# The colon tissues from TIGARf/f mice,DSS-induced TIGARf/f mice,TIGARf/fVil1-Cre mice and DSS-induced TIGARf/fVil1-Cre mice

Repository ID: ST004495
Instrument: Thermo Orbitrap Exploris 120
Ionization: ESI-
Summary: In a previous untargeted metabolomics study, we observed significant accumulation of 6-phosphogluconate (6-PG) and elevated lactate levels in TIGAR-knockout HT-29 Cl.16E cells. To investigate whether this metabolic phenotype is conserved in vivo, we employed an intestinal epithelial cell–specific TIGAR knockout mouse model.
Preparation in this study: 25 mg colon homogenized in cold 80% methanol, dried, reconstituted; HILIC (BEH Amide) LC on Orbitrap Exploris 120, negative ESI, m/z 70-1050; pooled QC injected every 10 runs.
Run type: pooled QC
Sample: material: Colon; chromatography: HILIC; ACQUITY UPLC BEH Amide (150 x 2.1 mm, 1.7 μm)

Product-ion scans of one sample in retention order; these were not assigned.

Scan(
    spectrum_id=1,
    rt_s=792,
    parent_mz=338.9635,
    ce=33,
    msms=[(183.012, 100), (184.020, 5), (197.028, 6), (202.079, 23), (203.086, 10), (214.914, 5), (238.951, 11), (256.906, 7), (256.961, 20), (278.943, 23), (338.963, 8)]
)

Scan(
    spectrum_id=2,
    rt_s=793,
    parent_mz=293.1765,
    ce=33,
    msms=[(96.960, 31), (202.079, 29), (203.087, 17), (220.147, 22), (221.155, 52), (232.924, 5), (236.106, 39), (274.881, 100), (275.881, 8), (293.178, 89)]
)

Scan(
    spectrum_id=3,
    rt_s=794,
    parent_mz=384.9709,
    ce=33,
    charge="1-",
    msms=[(168.989, 100), (202.079, 98), (203.086, 53), (220.936, 5), (302.977, 5), (313.220, 4), (373.969, 5), (384.973, 8)]
)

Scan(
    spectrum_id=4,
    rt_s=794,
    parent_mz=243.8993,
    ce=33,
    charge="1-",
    msms=[(61.988, 100), (197.906, 29), (202.079, 36), (203.086, 16), (243.899, 69)]
)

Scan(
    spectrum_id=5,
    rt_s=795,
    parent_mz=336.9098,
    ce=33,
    msms=[(59.014, 10), (96.960, 5), (202.079, 27), (203.086, 16), (254.907, 100), (255.233, 33), (336.909, 21)]
)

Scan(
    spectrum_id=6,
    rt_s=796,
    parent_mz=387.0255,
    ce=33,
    msms=[(59.014, 71), (141.017, 100), (202.079, 66), (203.086, 34), (223.020, 22), (305.023, 18)]
)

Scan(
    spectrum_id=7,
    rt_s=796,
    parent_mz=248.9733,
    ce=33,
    msms=[(61.988, 5), (80.965, 4), (148.975, 5), (166.984, 12), (202.079, 100), (203.086, 51), (205.160, 62), (248.973, 91)]
)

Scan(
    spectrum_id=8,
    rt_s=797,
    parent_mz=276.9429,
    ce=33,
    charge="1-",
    msms=[(80.965, 6), (176.929, 56), (194.940, 53), (195.042, 6), (202.079, 100), (203.087, 47), (205.160, 44), (233.155, 20), (258.932, 8), (276.943, 29)]
)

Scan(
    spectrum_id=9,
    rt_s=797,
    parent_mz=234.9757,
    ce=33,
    msms=[(59.014, 100), (175.963, 5), (190.987, 5), (202.079, 89), (203.087, 39), (216.911, 34), (234.976, 32)]
)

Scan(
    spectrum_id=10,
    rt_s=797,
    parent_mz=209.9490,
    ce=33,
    msms=[(61.988, 92), (84.991, 16), (202.054, 5), (202.079, 100), (203.087, 46), (209.949, 85)]
)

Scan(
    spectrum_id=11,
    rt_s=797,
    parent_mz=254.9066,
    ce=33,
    msms=[(154.947, 63), (172.958, 62), (176.928, 6), (183.139, 16), (194.941, 8), (201.070, 4), (202.079, 100), (203.086, 46), (212.914, 7), (254.907, 69)]
)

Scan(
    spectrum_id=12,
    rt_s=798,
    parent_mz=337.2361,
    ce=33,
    msms=[(59.014, 10), (96.960, 8), (202.079, 33), (203.087, 15), (254.907, 100), (255.233, 43), (255.906, 6), (337.236, 32)]
)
